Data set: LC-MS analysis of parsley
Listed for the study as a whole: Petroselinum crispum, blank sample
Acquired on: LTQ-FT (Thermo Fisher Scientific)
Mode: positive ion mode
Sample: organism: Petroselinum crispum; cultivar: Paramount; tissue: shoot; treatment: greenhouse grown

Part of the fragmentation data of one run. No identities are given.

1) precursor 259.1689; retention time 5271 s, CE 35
76.9652 67
78.9334 101
83.0086 72
91.0094 82
92.9376 61
105.0000 111
106.9522 817
119.0734 176
121.0247 157
124.9938 64
130.9137 82
133.0739 191
135.0415 55
143.0647 125
145.0649 83
146.9697 595
149.0096 135
151.1000 85
153.1086 259
156.9240 107
161.0204 370
163.0147 160
174.0188 999
175.1243 159
189.0965 101
203.1276 176
217.1673 68
231.2576 140

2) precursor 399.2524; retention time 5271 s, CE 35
156.9921 155
169.1794 209
195.0182 144
206.0643 237
209.1440 272
217.1152 357
227.0479 189
237.0631 240
251.1709 221
267.1920 929
268.9587 249
277.2293 156
279.1758 240
291.2039 236
293.2915 365
295.1164 333
309.3426 232
311.1590 406
313.1890 150
325.1876 267
337.2593 193
339.3090 249
344.0311 327
354.9773 145
363.1713 148
381.2719 999
382.1177 207
384.9898 154

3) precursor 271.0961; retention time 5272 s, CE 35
203.0016 999

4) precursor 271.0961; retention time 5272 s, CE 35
202.9978 480
204.0198 999

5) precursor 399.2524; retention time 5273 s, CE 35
137.0989 79
164.9862 67
180.9774 102
183.0085 108
193.1419 85
211.2458 73
224.8509 67
239.2578 80
253.0522 96
255.0329 102
267.1252 227
269.0143 130
270.1546 65
279.0674 237
296.2201 132
299.1284 58
301.3338 170
307.3482 113
319.3504 70
325.4000 90
327.0226 86
337.7814 62
339.2310 71
341.1536 136
343.2359 68
350.1923 100
367.1922 242
381.0264 999

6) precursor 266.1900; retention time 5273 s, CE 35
117.0755 282
117.9666 159
145.0359 57
159.0437 59
167.2053 81
168.0342 102
170.1964 46
179.0327 68
180.1054 140
181.0371 538
182.0677 999
193.9783 619
195.0719 897
196.0544 484
197.1401 49
207.2482 83
208.1354 457
209.0281 189
210.1152 167
220.2269 67
222.1985 170
223.1830 153
224.1480 108
237.2173 132
238.0452 145
248.1261 62
251.0058 170
266.1932 169

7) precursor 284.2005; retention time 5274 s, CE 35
122.0529 90
130.0047 261
143.8645 44
156.1005 347
157.1180 999
158.0950 94
161.1345 43
168.1439 73
170.0718 104
172.0765 65
174.0351 50
176.1609 60
182.0987 56
183.1364 47
184.1600 52
185.1105 76
186.0728 209
198.1131 79
199.1274 144
200.0831 435
213.1533 50
242.2027 137
254.1829 78
256.2106 487
265.3268 48
266.1843 212

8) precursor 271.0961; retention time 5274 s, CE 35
203.0607 554
204.0086 999
215.9899 41
254.1131 44

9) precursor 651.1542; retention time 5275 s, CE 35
271.0634 999
433.0616 57
519.0942 640
565.0136 43

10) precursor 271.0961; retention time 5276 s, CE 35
202.9695 525
204.0145 999
254.2410 44

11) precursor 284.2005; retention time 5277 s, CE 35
121.9817 105
129.9547 199
156.0381 310
157.0554 999
158.1298 111
160.0322 45
168.0124 81
170.0715 111
171.0403 52
172.1319 72
174.0681 41
184.0495 51
185.0904 66
186.0179 196
199.1714 136
200.1264 388
242.2041 96
254.2073 50
256.1161 464
266.1850 195
284.1968 133

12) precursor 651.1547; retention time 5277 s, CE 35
271.0675 999
475.1658 50
519.1143 611
565.0010 55

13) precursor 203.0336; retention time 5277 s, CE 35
130.9449 175
133.1365 70
147.0035 453
158.9303 999
161.1085 51
175.1001 287

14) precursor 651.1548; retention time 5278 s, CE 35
271.0764 999
433.0975 52
519.2064 593
565.0667 59

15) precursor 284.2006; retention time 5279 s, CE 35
121.9776 101
130.0628 235
156.0074 295
157.1248 999
158.0789 112
161.0667 47
168.1342 98
170.0712 66
172.0772 81
174.0387 41
176.0425 51
182.1422 68
183.9910 80
185.2306 63
186.2168 178
198.1076 40
199.2469 168
200.1800 398
214.1587 66
228.1839 49
242.1761 205
254.1936 46
256.2597 523
265.1818 42
266.1201 253

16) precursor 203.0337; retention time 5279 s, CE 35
119.0312 47
130.9353 206
133.0651 75
147.0469 537
158.9763 999
161.1647 45
174.9744 415
185.0978 48

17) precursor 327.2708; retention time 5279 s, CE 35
137.0296 46
174.9230 82
215.0454 46
237.1100 43
251.0245 159
252.7419 260
255.2747 119
269.1685 56
271.0906 55
283.2211 93
293.1577 52
297.1855 56
311.1225 999
312.2111 42

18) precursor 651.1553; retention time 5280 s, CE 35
271.0639 999
272.0800 763
519.0043 176
520.1745 839
566.1408 100
633.5820 53

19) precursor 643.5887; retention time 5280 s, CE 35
271.0034 197
307.1430 171
353.0847 208
369.1264 234
402.3133 141
433.2919 202
439.0821 240
465.2935 164
481.1771 226
487.2247 127
492.3954 145
503.3782 140
513.3349 220
516.8958 155
523.2173 192
527.3949 117
533.9208 218
555.0624 337
569.1832 292
579.1446 159
583.3994 397
585.3619 426
597.1285 136
599.4556 759
607.2812 235
611.3873 122
625.0964 999
626.2518 314

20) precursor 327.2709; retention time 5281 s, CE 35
123.0013 46
137.0816 42
183.0905 45
215.1457 48
251.0801 122
252.9485 210
255.2087 99
269.1351 56
269.9788 60
271.0595 44
283.2301 40
293.3232 69
311.1384 999

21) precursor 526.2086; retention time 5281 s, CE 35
162.9765 105
165.1662 299
186.9260 111
208.1690 163
212.2177 134
277.1803 123
283.0189 146
298.2759 186
323.3793 146
331.3863 175
353.2706 221
366.8560 129
369.3586 194
370.3568 87
381.7920 146
407.2405 87
411.3657 100
451.6683 325
457.2648 135
477.4556 351
482.1389 571
490.4069 125
492.8925 198
494.3310 87
507.4084 547
508.4995 999
509.2994 762
511.5611 88

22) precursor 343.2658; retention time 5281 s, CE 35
307.2341 51
325.1650 999

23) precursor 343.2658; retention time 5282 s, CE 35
301.2910 77
325.2105 999

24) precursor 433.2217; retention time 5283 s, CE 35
172.9825 84
214.9991 81
251.2961 67
271.0930 579
285.1802 82
295.3442 119
299.1493 81
323.2619 82
333.1035 127
337.2172 63
341.1686 67
345.3812 137
355.2073 999
357.2954 66
359.3753 119
365.1928 120
369.3967 69
371.1259 171
373.0990 97
375.2063 381
377.4630 69
383.2801 161
392.4698 98
396.9962 177
401.2825 124
414.3846 375
415.2529 584
416.2574 124

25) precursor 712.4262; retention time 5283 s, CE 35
283.2003 126
307.2913 74
515.3602 999
533.3487 63
544.3381 62
564.6728 74
599.4839 539
600.4908 883
622.2176 59
676.9870 52
680.5219 77
694.6846 143

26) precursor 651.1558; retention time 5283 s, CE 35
271.0793 999
272.1062 943
403.4141 48
433.2637 42
476.2251 77
518.6716 42
519.4774 350
520.3170 862
566.0687 90
633.5885 73
634.4704 54

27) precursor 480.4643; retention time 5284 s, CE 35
208.8044 49
261.7338 53
303.2856 55
307.2486 70
317.3878 223
322.2567 93
339.2758 882
351.4269 45
352.2986 107
393.2559 41
407.4543 43
408.4512 52
409.2284 44
416.0133 41
419.1919 176
420.3105 104
421.2373 78
423.4071 86
424.3124 53
444.9349 90
450.2872 47
462.4831 999
463.4345 269

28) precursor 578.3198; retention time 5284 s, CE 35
165.0765 175
177.0533 482
191.0933 80
207.1449 128
208.9471 239
220.9485 463
237.1536 999
249.0954 101
251.0145 68
252.9667 294
264.9748 659
277.1677 58
278.9221 68
280.8956 172
297.0504 47
309.0513 310
324.8276 183
338.9919 40
351.0823 96
352.8524 111
469.0120 107
470.7744 582
471.4641 48
559.4933 191
560.5258 96
561.2270 40

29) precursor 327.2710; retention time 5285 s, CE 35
96.8918 56
137.0548 49
197.1262 45
213.1631 49
215.1873 66
250.9547 165
253.1161 185
255.0353 97
265.3264 44
269.1304 50
270.1490 43
271.0939 43
283.1003 92
301.2357 66
311.1327 999

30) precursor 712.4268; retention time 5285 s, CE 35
283.1060 140
307.2460 164
515.3419 817
522.8693 77
532.6931 103
599.5895 866
600.5590 999
652.2255 44
676.4315 47
694.3911 227

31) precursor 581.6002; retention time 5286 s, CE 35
269.2761 230
283.2559 235
287.0712 799
288.2460 369
339.3091 186
341.3475 379
342.3259 926
359.2938 202
365.2080 288
375.1937 193
393.2548 190
409.0213 190
410.4576 545
411.3127 999
419.2945 278
440.2856 208
449.1510 270
461.2385 297
483.2590 323
507.3397 190
520.9882 287
523.0525 240
535.3384 215
537.4760 247
545.1725 193
563.2709 968
564.1636 436
572.3694 184

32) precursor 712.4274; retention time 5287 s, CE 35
283.2693 89
307.1500 107
347.3412 45
514.8975 202
515.4977 999
532.8397 249
576.5062 48
599.4802 830
600.5144 664
659.3878 43
663.2420 60
677.5263 45
693.4471 82
694.3822 108
695.1115 66

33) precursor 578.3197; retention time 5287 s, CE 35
165.0066 135
177.0840 408
191.0518 136
207.0286 162
209.0226 175
220.9605 472
237.0990 999
249.1223 157
251.1649 223
253.1619 175
265.0401 528
278.9860 94
280.9911 278
309.0704 273
324.8855 230
340.8066 74
368.9830 88
380.9361 87
426.1463 64
452.8073 224
468.9775 169
471.2549 448
518.4014 93
519.3721 155
559.2590 110
560.6316 440
561.3228 87
569.2342 70

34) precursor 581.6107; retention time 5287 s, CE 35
287.0676 224
288.2289 185
293.0327 117
295.1451 103
312.1179 91
313.3121 89
329.1056 84
335.0372 146
337.3383 213
341.1567 240
342.2618 263
348.2910 92
367.3957 84
393.4110 106
399.4023 92
409.9852 114
411.1127 395
449.3055 97
450.9745 182
465.3242 121
467.4241 127
493.4493 155
521.4263 241
523.5145 256
535.2534 194
536.9970 117
545.5853 173
563.2646 999

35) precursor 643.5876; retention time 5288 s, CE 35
200.0747 296
288.2159 343
311.3489 914
322.3288 439
367.0793 718
369.0469 656
370.8845 390
385.1129 426
397.3364 647
411.1887 373
427.4393 325
429.0097 296
439.3122 582
443.3586 507
445.4805 505
483.2004 571
527.4020 608
534.0046 294
555.5536 669
582.9881 423
585.2161 377
590.5770 661
597.4686 792
599.4084 667
602.5004 319
607.2841 999
625.4280 639
626.7020 506

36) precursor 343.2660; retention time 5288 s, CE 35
123.1200 51
307.2849 44
325.1582 999

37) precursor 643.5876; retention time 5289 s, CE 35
251.1684 68
257.0372 95
295.2375 71
311.1003 60
325.1585 127
339.0730 85
351.2577 127
367.1498 146
383.2038 143
390.3723 81
393.0837 62
399.2592 106
409.2390 85
411.1351 85
421.4302 62
425.4267 114
432.5215 92
455.0214 65
467.3154 63
469.1290 76
513.2982 192
531.9102 202
553.4587 231
555.4976 134
583.1510 312
594.4185 71
625.3229 999
626.4393 159

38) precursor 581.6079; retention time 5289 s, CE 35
255.2453 79
287.1339 139
288.2347 119
307.2647 77
309.1947 128
311.0936 130
313.1571 119
341.2147 120
342.1491 240
347.2939 70
357.1694 68
367.4329 100
391.1667 92
393.3048 262
411.1564 156
473.8217 180
482.9984 138
493.3310 423
503.2578 83
507.3603 94
518.7037 119
521.3171 200
523.4118 168
545.2776 117
551.4601 94
563.3295 999
564.5690 115
567.8621 100

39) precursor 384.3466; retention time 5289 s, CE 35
146.9275 52
217.1664 48
270.0491 53
324.3347 103
326.3729 71
338.3657 999
339.0806 93
342.2993 115
349.3654 72
350.1832 61
353.1389 78
366.2620 506
367.0467 110
375.3537 47

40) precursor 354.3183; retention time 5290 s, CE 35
295.2611 87
312.6842 133
313.3007 999
331.0930 434
336.2454 775

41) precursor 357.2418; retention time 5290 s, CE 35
149.0988 51
150.9820 145
174.9862 109
177.1632 89
177.9065 42
191.1634 517
203.2056 74
205.1766 191
207.1180 86
225.1858 84
241.2411 137
247.1424 43
258.9827 665
273.0796 231
275.1765 90
283.2914 107
296.8610 85
301.1465 111
311.2754 45
321.3372 63
325.3696 114
338.7237 268
339.4139 999
347.9172 55

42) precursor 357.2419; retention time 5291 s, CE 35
121.0549 64
149.1308 53
151.0440 116
163.1795 40
177.0310 95
189.2087 42
191.1242 452
201.0701 54
203.0814 51
205.0374 97
225.0548 70
239.1945 42
241.2104 250
257.1793 233
259.2686 534
273.2766 193
275.1227 72
283.2367 110
287.0174 64
297.2559 60
301.1669 101
311.3585 46
315.1854 51
316.1010 42
321.2820 61
325.2768 125
339.3737 999

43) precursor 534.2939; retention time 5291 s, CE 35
164.9196 257
183.9933 41
207.0507 88
208.8885 237
221.1955 85
237.1492 455
249.0698 45
265.0447 126
281.0087 364
296.9370 113
309.0173 129
324.9014 128
369.0057 79
384.7203 77
424.3342 47
425.0952 105
426.7789 999
445.2724 41
456.5153 42
472.4860 58
489.3588 46
515.5977 69
516.4323 212
517.4520 69

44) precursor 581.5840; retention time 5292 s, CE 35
287.0835 170
288.2205 267
313.3898 212
337.3461 152
342.3079 282
353.1824 142
383.2279 169
407.3030 191
408.8911 174
410.3652 283
419.2830 221
421.2840 156
433.1967 212
448.7509 290
451.3224 191
465.1630 145
486.9680 151
512.2933 145
521.2255 183
523.0981 254
525.2218 154
527.5557 215
545.3025 174
546.2051 161
553.4073 333
563.1823 999
564.3622 165
572.4787 147

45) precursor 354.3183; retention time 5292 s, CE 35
295.2734 107
313.2886 999
331.1625 436
336.2949 810

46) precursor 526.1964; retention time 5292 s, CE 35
162.2055 141
196.2062 126
254.1122 108
277.2865 154
279.2406 187
282.2314 94
296.1897 275
311.1498 201
313.3289 312
315.2302 103
316.1508 117
331.2666 145
358.3950 183
360.3663 248
385.0427 98
395.0720 108
426.2734 317
437.4919 94
452.5399 173
462.0291 127
467.1210 122
468.2285 275
471.6675 234
479.1149 471
479.7150 144
507.1555 545
508.8860 999
509.7571 123

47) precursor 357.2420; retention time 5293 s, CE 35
134.9965 75
149.1171 87
151.0014 185
161.1219 91
175.1072 61
177.0600 140
189.1375 57
191.1613 772
203.0406 82
205.1476 117
207.1354 137
209.1738 43
217.2318 47
219.0910 96
233.0297 49
239.2166 49
241.1245 182
247.2505 42
257.2034 315
259.0299 730
273.0932 359
275.2986 53
283.2464 118
301.1490 179
315.3024 65
325.2162 59
338.7021 220
339.3207 999

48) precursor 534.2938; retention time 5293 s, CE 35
164.9107 201
177.0297 121
207.2013 84
208.9156 301
220.9589 119
234.9514 43
237.0307 598
251.1274 41
253.0663 91
264.9919 162
280.9418 297
294.9972 62
296.7928 89
309.0862 151
325.0359 126
336.8348 65
384.9846 51
408.7167 57
424.8992 189
426.1612 82
426.9524 999
498.5464 61
515.9686 95

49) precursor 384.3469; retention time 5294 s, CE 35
120.0007 60
141.0073 48
189.9769 43
194.1782 48
202.2329 54
203.2420 42
251.1189 43
252.0748 55
285.2885 100
291.1441 61
297.8909 59
323.0273 50
324.2549 84
348.2882 91
349.2997 91
352.2910 54
366.2809 999
367.1901 232
369.0756 58
370.2954 50

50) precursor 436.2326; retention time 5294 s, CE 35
146.8960 61
156.8515 66
167.0903 63
175.1461 61
187.0471 66
203.2077 66
210.1333 90
253.0931 146
263.0600 261
290.3488 139
292.1570 118
294.2508 60
334.3362 155
348.1813 72
355.7667 109
362.2191 148
376.3187 90
377.3128 309
378.4015 123
384.4329 60
387.9118 86
390.2400 64
399.9948 216
401.2878 162
405.1261 69
417.2806 334
418.1809 948
418.9982 999

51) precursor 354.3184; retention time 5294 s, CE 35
295.1429 69
313.1744 999
330.9812 326
336.3535 568
